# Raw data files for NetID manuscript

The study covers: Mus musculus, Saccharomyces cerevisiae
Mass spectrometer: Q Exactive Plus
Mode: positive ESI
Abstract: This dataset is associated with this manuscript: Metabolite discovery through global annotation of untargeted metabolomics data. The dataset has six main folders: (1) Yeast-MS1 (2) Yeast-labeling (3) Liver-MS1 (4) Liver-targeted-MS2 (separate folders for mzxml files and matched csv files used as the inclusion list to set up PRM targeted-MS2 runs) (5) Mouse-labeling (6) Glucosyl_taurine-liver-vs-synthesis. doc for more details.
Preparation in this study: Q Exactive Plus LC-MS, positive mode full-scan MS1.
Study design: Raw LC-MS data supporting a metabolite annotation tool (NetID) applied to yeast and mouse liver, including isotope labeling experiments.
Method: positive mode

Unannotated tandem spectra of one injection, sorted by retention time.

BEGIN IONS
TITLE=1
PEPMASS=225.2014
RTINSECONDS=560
84.081 100
121.087 99
76.094 51
201.929 36
184.889 34
62.982 33
163.035 25
125.071 24
100.112 22
141.138 21
85.076 18
180.102 17
144.927 16
74.079 16
END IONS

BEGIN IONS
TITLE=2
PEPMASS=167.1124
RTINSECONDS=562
144.032 100
121.016 60
107.086 48
139.027 47
162.043 42
149.096 29
149.023 26
139.098 25
122.071 23
120.030 23
121.101 22
149.071 21
109.065 20
150.055 16
END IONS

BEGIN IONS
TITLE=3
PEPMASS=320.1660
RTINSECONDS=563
128.953 100
182.081 14
234.918 12
154.086 10
91.054 5
141.079 4
320.169 4
END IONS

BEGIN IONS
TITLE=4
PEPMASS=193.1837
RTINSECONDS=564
133.975 100
153.008 90
115.964 88
83.060 63
102.073 60
138.993 45
134.081 45
156.991 33
147.117 29
148.087 29
165.113 28
176.024 24
115.054 23
74.078 22
END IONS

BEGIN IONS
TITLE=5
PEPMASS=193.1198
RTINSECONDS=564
133.975 100
115.964 74
153.008 56
102.073 51
83.060 51
156.991 50
134.081 47
138.993 35
165.113 34
175.112 26
148.087 23
147.117 23
95.060 22
92.117 22
END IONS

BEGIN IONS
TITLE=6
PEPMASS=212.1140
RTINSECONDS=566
108.081 100
166.027 19
91.054 17
130.123 15
91.113 13
140.991 8
194.118 3
62.982 3
END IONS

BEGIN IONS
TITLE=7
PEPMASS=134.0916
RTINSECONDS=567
86.096 100
81.070 13
107.060 8
87.074 8
116.107 6
87.082 5
80.049 4
72.081 3
END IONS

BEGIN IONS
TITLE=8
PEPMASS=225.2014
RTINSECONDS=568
84.081 100
121.087 92
62.982 66
76.094 48
184.889 44
207.053 38
100.112 23
144.927 23
201.929 20
163.036 20
125.071 18
83.085 16
132.067 10
81.070 10
END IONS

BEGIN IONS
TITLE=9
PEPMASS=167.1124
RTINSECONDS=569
144.032 100
121.016 52
107.086 37
139.027 32
162.043 31
149.071 26
149.096 25
149.023 21
122.071 19
109.065 18
69.045 17
139.098 15
121.101 14
121.076 13
END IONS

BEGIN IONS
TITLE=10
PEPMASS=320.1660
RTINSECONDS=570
128.953 100
234.918 15
227.011 11
182.081 8
154.086 5
91.054 4
252.928 4
END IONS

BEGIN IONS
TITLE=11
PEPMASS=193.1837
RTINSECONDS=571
115.964 100
133.975 86
83.060 60
156.991 45
134.081 41
102.073 40
165.113 30
153.008 23
147.117 21
138.993 19
176.107 19
74.078 19
148.087 18
111.055 17
END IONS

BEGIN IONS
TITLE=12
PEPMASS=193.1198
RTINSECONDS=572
133.975 100
115.964 94
83.060 56
102.073 51
134.081 48
193.122 41
165.113 35
156.991 35
135.080 26
148.087 26
175.112 24
134.119 24
74.078 24
95.060 22
END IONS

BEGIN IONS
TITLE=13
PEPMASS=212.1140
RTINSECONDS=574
108.081 100
166.027 57
130.123 32
106.068 32
91.054 26
183.085 25
124.079 22
91.113 22
138.122 13
77.070 12
58.065 12
106.051 12
62.982 8
140.991 8
END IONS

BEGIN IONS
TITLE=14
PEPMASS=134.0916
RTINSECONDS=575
86.096 100
81.070 14
107.060 9
116.107 7
87.074 7
87.082 5
80.049 4
90.091 4
72.081 3
END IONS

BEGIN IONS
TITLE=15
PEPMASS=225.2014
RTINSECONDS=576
84.081 100
62.982 79
184.889 65
121.087 64
207.053 46
76.094 40
133.115 32
100.112 19
144.927 17
180.102 15
106.015 15
201.930 14
141.139 14
95.086 13
END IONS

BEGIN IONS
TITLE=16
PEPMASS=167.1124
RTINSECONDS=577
144.032 100
121.016 45
162.043 39
139.027 38
107.085 25
122.071 18
149.096 17
149.071 17
139.098 15
149.023 14
121.101 10
139.086 8
150.055 8
109.065 8
END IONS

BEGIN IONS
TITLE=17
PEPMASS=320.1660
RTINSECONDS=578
128.953 100
227.011 47
88.980 12
234.918 11
182.081 9
258.025 7
182.994 5
154.086 4
106.999 4
211.992 4
174.015 3
243.006 3
END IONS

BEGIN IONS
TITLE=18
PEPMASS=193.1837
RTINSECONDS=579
133.975 100
115.964 95
83.060 63
134.081 39
102.073 38
156.991 35
165.113 34
153.008 28
88.094 27
148.087 26
147.117 26
81.070 24
175.148 21
107.085 20
END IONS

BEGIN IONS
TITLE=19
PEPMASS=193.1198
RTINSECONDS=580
115.964 100
133.975 92
83.060 59
156.991 46
134.081 32
165.113 32
102.074 31
153.008 25
133.101 24
148.087 20
119.086 20
147.117 20
184.001 18
95.060 18
END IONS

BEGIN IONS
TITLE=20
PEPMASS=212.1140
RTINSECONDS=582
166.027 100
108.081 19
62.982 15
130.123 13
91.113 7
106.068 6
91.054 6
194.049 6
183.085 5
END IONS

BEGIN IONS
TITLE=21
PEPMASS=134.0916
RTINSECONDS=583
86.096 100
81.070 13
107.060 10
87.074 7
116.107 6
90.073 4
87.082 4
72.081 3
80.049 3
END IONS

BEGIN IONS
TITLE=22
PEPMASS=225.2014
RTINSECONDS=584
84.081 100
207.053 99
62.982 96
121.087 69
184.889 53
76.094 36
133.115 26
201.929 17
144.927 16
100.112 15
85.076 14
106.015 14
95.085 12
124.087 12
END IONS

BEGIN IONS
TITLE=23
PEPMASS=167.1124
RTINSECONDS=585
144.032 100
121.016 41
162.043 38
139.027 31
107.085 24
149.023 20
149.071 15
139.098 14
149.096 14
122.071 12
88.058 12
109.065 12
121.101 11
69.045 10
END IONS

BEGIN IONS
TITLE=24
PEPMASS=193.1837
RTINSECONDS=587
133.975 100
115.964 93
83.060 69
165.113 39
134.081 38
148.087 36
102.073 36
156.990 34
107.967 29
134.060 28
148.050 27
175.086 27
95.060 21
176.107 21
END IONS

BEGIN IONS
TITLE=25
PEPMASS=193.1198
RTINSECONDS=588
115.964 100
133.975 57
83.060 52
156.991 33
134.081 30
165.113 25
148.087 20
134.060 20
175.148 19
148.050 17
135.080 15
95.060 14
151.112 14
176.082 14
END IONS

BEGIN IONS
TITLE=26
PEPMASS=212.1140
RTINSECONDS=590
166.027 100
108.081 20
130.123 18
62.982 15
91.054 9
91.113 7
106.068 6
59.061 4
152.107 3
138.122 3
END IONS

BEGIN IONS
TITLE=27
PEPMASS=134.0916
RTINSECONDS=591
86.096 100
81.070 13
107.060 8
87.074 6
116.107 6
90.091 4
72.081 4
80.049 3
END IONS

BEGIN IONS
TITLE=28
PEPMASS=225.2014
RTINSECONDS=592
84.081 100
161.110 68
121.087 63
184.889 50
62.982 34
76.094 28
100.112 24
134.063 18
208.118 18
201.929 17
85.076 14
162.113 13
197.096 13
74.078 12
END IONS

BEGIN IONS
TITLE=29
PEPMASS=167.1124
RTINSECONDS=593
144.032 100
162.043 47
121.016 42
139.027 33
107.085 25
149.071 21
121.101 20
88.058 19
149.096 18
149.023 16
122.071 15
109.065 12
139.087 11
139.098 11
END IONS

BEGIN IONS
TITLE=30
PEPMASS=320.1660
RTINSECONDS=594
128.953 100
234.917 13
198.081 13
182.081 5
144.927 5
END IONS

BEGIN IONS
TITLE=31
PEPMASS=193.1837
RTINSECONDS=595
115.964 100
133.975 80
83.060 62
134.060 40
134.081 38
156.991 37
165.113 29
135.117 22
102.073 21
175.148 20
107.085 20
148.087 19
133.101 18
175.087 17
END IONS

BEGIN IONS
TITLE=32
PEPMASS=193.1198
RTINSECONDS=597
133.975 100
115.964 96
83.060 71
156.991 47
134.081 46
165.113 43
134.060 41
102.073 26
105.065 26
175.112 20
135.117 19
148.087 19
151.112 18
175.086 17
END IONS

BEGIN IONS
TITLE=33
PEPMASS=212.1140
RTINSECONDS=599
166.027 100
145.078 58
132.075 57
108.081 48
88.058 46
130.122 31
91.054 27
59.061 19
212.113 19
150.086 19
62.982 18
154.086 17
138.122 8
176.092 7
END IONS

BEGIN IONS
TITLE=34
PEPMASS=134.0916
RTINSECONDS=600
86.096 100
81.070 11
107.060 8
87.074 5
116.107 5
72.081 3
END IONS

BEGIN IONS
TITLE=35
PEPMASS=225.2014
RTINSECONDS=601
74.079 100
161.110 72
84.081 37
134.063 29
208.118 28
184.889 24
121.087 22
135.067 20
162.113 19
62.982 15
76.094 12
125.071 8
100.112 7
132.111 7
END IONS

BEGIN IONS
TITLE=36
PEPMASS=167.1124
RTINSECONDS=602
144.032 100
121.016 47
162.043 46
139.027 35
107.085 31
149.096 21
149.071 16
122.071 15
121.101 14
109.065 14
149.023 12
139.098 10
121.076 10
139.086 10
END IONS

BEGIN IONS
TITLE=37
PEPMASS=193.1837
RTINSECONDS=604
115.964 100
133.975 76
83.060 43
105.065 40
156.991 30
134.060 27
102.073 23
134.081 22
133.101 22
175.086 22
148.087 22
165.113 21
95.060 18
107.085 17
END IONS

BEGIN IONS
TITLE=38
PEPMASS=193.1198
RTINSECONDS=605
133.975 100
115.964 74
83.060 64
165.113 50
134.081 41
105.065 37
156.991 34
134.060 34
133.101 21
144.075 20
151.112 18
148.087 18
95.060 18
148.050 18
END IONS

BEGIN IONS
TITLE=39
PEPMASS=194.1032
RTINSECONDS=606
145.078 100
176.107 61
138.993 60
150.086 49
135.044 47
194.103 40
132.075 34
192.055 30
166.086 22
148.112 19
149.060 16
58.065 16
162.009 12
103.077 12
END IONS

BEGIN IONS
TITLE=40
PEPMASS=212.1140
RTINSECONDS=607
132.075 100
145.078 99
108.081 87
75.091 81
76.094 66
88.058 50
130.123 45
91.054 36
150.085 21
62.982 20
154.086 18
91.113 11
194.117 10
62.051 9
END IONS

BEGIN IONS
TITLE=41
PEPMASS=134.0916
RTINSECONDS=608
86.096 100
116.107 5
END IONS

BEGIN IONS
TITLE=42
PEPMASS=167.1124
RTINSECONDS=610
144.032 100
121.016 46
162.043 39
139.027 33
107.085 24
149.096 21
149.023 19
139.098 19
149.071 18
121.101 17
122.071 15
109.065 13
118.088 13
139.087 12
END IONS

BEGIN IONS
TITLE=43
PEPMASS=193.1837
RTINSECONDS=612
133.975 100
115.964 86
83.060 70
165.113 55
134.081 52
156.990 50
134.060 46
147.117 26
169.986 24
148.087 24
102.073 22
95.060 21
107.085 21
135.117 20
END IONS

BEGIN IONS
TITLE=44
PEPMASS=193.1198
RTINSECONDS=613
133.975 100
115.964 85
83.060 57
134.081 40
156.990 33
134.060 31
165.113 30
175.112 25
147.117 24
157.098 18
148.087 17
122.071 17
102.073 17
175.148 16
END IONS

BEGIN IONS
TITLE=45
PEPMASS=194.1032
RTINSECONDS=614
138.993 100
135.044 82
176.107 78
192.055 65
145.078 52
194.103 35
162.009 26
148.112 25
149.060 25
150.086 24
132.075 23
166.086 20
58.065 19
176.070 13
END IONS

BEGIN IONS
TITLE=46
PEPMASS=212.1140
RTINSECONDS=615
108.081 100
76.094 35
75.091 26
145.078 17
91.054 15
130.123 14
62.051 13
132.075 9
88.058 7
122.100 7
212.113 7
154.086 7
91.113 6
61.048 6
END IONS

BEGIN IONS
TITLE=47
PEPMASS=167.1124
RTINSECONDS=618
88.058 100
144.032 91
120.084 74
121.016 35
162.043 34
135.067 33
139.027 29
107.085 18
150.066 15
59.060 14
149.023 12
139.098 12
121.101 11
149.071 11
END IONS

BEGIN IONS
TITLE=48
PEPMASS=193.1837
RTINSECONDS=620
115.964 100
133.975 85
83.060 51
165.113 38
156.991 33
107.086 28
147.117 26
175.112 24
134.081 24
175.108 24
102.073 21
134.060 20
95.060 19
148.087 18
END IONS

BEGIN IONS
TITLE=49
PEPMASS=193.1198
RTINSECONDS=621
133.975 100
115.964 90
83.060 69
156.991 50
193.122 42
102.073 33
175.108 32
134.060 29
147.117 26
148.087 26
134.081 25
135.117 24
165.113 23
69.070 20
END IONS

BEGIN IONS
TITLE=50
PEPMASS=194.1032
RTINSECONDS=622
138.993 100
176.107 72
135.044 56
192.056 51
145.078 39
194.103 28
162.008 25
58.065 19
149.060 17
166.086 17
148.112 17
150.086 14
132.075 14
140.991 11
END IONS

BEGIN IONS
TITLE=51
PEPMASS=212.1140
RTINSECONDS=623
106.999 100
128.050 18
108.081 14
62.982 12
91.054 10
150.032 10
189.997 9
145.078 9
130.123 7
76.094 5
62.051 4
83.085 4
154.086 4
132.075 4
END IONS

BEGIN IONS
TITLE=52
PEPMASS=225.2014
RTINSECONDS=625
74.079 100
84.081 18
161.110 14
184.889 12
121.087 8
62.982 6
208.118 5
201.929 4
76.094 4
85.076 4
134.063 3
162.113 3
END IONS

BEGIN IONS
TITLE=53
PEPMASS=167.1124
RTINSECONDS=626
88.058 100
120.084 70
135.067 37
144.032 32
105.065 27
59.060 16
121.016 14
106.068 13
162.043 13
76.067 12
150.066 12
77.070 11
139.027 9
123.075 7
END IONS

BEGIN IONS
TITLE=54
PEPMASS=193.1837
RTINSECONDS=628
133.975 100
115.964 60
175.108 52
83.060 42
156.991 37
134.081 36
148.087 34
162.105 32
102.073 28
165.113 27
131.091 25
175.148 24
151.112 19
147.117 18
END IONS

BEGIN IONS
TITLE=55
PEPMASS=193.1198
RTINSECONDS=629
115.964 100
133.975 90
175.108 69
83.060 65
193.118 55
162.105 53
165.113 50
156.991 41
131.091 34
134.081 33
150.128 32
102.073 30
184.001 28
72.072 28
END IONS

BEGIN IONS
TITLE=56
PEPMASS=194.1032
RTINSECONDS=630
138.993 100
192.055 62
176.107 59
135.044 57
145.078 30
162.009 27
74.079 26
61.059 23
166.086 21
134.100 21
73.075 19
58.065 18
149.060 18
148.112 18
END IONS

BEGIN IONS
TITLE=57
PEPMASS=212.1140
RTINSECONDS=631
106.999 100
128.050 19
150.032 8
194.049 4
62.982 4
END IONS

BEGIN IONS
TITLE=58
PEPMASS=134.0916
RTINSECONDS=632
86.096 100
116.107 5
END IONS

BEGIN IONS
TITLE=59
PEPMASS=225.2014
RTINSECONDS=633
74.079 100
84.081 50
161.110 35
121.087 19
184.889 14
208.118 12
201.929 12
76.094 11
134.063 11
85.076 10
100.112 9
135.067 8
162.113 7
141.139 6
END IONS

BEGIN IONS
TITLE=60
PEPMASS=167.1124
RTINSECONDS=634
105.065 100
88.058 47
106.068 45
76.067 41
77.070 39
120.084 32
59.060 30
58.056 28
123.075 28
144.032 22
135.067 16
76.030 16
124.079 14
121.016 13
END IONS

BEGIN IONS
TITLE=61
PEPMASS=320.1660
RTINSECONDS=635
128.953 100
182.081 33
154.086 23
141.079 12
91.054 12
234.917 12
320.170 6
184.079 5
130.958 4
70.971 4
96.995 4
109.065 3
311.348 3
81.070 3
END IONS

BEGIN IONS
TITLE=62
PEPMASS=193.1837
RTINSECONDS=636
72.072 100
133.096 92
61.059 83
133.975 66
115.964 66
83.060 45
156.990 40
176.121 25
148.087 23
102.073 21
175.112 19
134.081 17
151.112 17
131.091 17
END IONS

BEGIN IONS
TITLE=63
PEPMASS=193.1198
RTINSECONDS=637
72.072 100
133.096 93
133.975 87
61.059 78
115.964 77
83.060 64
156.991 39
165.113 39
176.121 38
193.122 35
134.081 33
175.108 24
148.087 21
150.128 21
END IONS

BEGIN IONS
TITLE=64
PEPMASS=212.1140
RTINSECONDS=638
106.999 100
62.982 96
194.049 94
134.037 29
128.050 18
150.032 8
END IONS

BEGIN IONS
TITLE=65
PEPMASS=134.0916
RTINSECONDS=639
86.096 100
116.107 4
81.070 4
72.081 3
END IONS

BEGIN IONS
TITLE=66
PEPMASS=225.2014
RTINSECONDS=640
84.081 100
74.079 99
161.110 50
121.087 32
85.076 24
76.094 17
134.063 17
208.118 14
135.067 14
162.113 13
59.061 12
201.929 12
100.112 11
184.889 10
END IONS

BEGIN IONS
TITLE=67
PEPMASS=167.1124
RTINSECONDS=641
105.065 100
106.068 45
88.058 43
76.067 42
77.070 34
144.032 34
120.084 30
123.076 28
59.060 26
58.056 24
121.016 17
162.043 16
76.030 14
135.067 14
END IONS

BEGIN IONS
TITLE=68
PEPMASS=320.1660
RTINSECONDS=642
128.953 100
182.081 61
154.086 39
141.078 27
91.054 24
320.169 19
234.918 10
70.971 9
235.075 8
130.958 8
302.247 7
124.121 6
93.888 6
58.065 6
END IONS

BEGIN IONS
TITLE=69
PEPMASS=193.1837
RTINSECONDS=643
134.081 100
115.964 93
133.975 79
144.102 72
72.072 59
83.060 54
61.059 53
176.089 51
146.107 47
133.096 43
156.991 41
132.072 35
165.113 29
88.076 28
END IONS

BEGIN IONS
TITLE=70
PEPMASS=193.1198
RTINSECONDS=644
144.102 100
134.081 82
176.089 64
133.975 61
83.060 57
115.964 53
146.107 53
193.118 50
72.072 46
132.072 44
102.073 43
61.059 37
156.991 37
170.024 35
END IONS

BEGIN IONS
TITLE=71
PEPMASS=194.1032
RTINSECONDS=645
135.044 100
176.107 55
138.993 48
134.037 39
58.065 32
145.078 32
74.078 25
192.056 23
149.060 22
134.100 21
61.059 20
166.086 18
150.086 17
148.112 15
END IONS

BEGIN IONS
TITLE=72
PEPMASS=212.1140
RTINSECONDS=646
106.999 100
128.050 18
194.049 17
62.982 17
150.032 8
134.037 5
END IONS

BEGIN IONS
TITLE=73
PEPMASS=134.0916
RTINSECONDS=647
86.096 100
116.107 6
90.091 5
72.081 5
81.070 4
END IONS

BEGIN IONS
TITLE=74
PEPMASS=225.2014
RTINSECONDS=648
74.079 100
84.081 77
161.110 64
184.889 30
121.087 27
62.982 22
85.076 20
208.118 19
104.071 17
76.094 17
201.930 14
100.112 13
125.071 12
141.139 10
END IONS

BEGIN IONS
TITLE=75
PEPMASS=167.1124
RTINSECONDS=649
105.065 100
144.032 50
88.058 45
106.068 45
76.067 42
77.070 41
120.084 33
59.060 27
58.056 26
123.076 26
121.016 24
162.043 20
135.066 18
139.098 15
END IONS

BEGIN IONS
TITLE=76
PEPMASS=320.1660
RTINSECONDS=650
128.953 100
235.075 32
182.081 28
141.078 13
154.086 13
234.917 12
320.169 9
91.054 4
128.108 4
109.065 3
70.971 3
END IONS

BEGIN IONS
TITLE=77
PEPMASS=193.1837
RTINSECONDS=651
134.081 100
144.102 70
115.964 57
133.975 51
176.089 44
83.060 43
168.008 37
88.076 35
146.107 35
102.073 31
170.023 31
156.991 30
175.108 30
132.072 24
END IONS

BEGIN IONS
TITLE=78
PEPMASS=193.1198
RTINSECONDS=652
134.081 100
115.964 65
144.102 59
133.975 48
83.060 48
168.008 47
193.118 44
193.122 39
176.089 32
170.023 31
102.073 29
146.107 28
175.108 26
88.076 25
END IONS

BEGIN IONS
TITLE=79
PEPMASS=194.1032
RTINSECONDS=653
135.044 100
176.107 65
58.065 37
138.993 35
149.060 26
166.086 25
145.078 22
76.094 22
192.056 17
148.112 15
176.070 13
115.104 12
102.055 12
148.097 9
END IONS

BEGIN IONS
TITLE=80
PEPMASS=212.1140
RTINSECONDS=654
106.999 100
128.050 18
150.032 9
62.982 4
194.049 4
END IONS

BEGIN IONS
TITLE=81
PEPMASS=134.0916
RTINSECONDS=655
86.096 100
116.107 8
72.081 7
90.091 7
81.070 6
87.074 4
107.060 4
END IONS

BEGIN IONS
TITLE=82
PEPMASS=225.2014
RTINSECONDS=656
74.079 100
84.081 89
161.110 50
121.087 33
104.071 25
208.118 21
76.094 21
184.889 20
134.063 19
85.076 17
162.113 16
62.982 15
100.112 15
122.081 14
END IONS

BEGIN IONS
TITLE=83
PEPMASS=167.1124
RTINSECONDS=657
105.065 100
144.032 77
88.058 47
106.068 45
76.067 41
77.070 38
121.016 35
59.060 32
120.084 32
123.076 32
58.056 26
162.043 25
139.027 19
139.098 19
END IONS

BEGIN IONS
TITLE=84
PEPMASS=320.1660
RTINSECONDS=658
128.953 100
182.081 73
154.086 49
91.054 33
320.169 31
141.078 29
235.075 23
182.117 10
70.971 10
128.107 9
109.065 8
58.065 8
109.101 7
234.917 7
END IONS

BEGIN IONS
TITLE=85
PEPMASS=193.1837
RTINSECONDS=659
133.975 100
134.081 98
115.964 57
83.060 55
144.103 40
175.108 32
102.073 32
165.113 30
156.991 28
146.107 27
168.008 27
175.148 25
176.089 25
175.087 25
END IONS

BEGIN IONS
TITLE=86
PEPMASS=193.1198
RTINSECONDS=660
133.975 100
115.964 92
134.081 92
83.060 69
193.118 52
168.008 51
144.103 44
102.073 39
165.113 38
88.076 36
147.117 33
156.990 32
176.089 32
135.080 30
END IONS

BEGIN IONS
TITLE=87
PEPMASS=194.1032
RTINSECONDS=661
135.044 100
176.107 55
138.993 52
58.065 38
76.094 33
149.060 24
192.056 21
148.112 20
166.086 19
133.107 14
148.126 12
176.070 12
145.078 10
162.009 10
END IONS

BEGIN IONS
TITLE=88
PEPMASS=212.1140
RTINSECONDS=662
106.999 100
128.050 18
150.032 8
END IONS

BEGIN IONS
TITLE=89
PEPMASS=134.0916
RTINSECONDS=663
86.096 100
116.107 8
81.070 7
72.081 7
90.091 6
107.060 5
87.074 4
END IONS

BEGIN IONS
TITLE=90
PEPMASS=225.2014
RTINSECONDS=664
84.081 100
74.079 93
184.889 61
161.110 41
62.982 37
121.087 24
85.076 18
100.112 16
76.094 15
201.929 15
208.118 14
180.102 12
104.071 11
125.071 11
END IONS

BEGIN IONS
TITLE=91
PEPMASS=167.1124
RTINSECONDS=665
105.065 100
144.032 80
106.068 47
76.067 43
77.070 43
121.016 38
88.058 33
162.043 31
59.060 28
123.076 28
58.056 27
120.084 25
139.027 23
76.030 17
END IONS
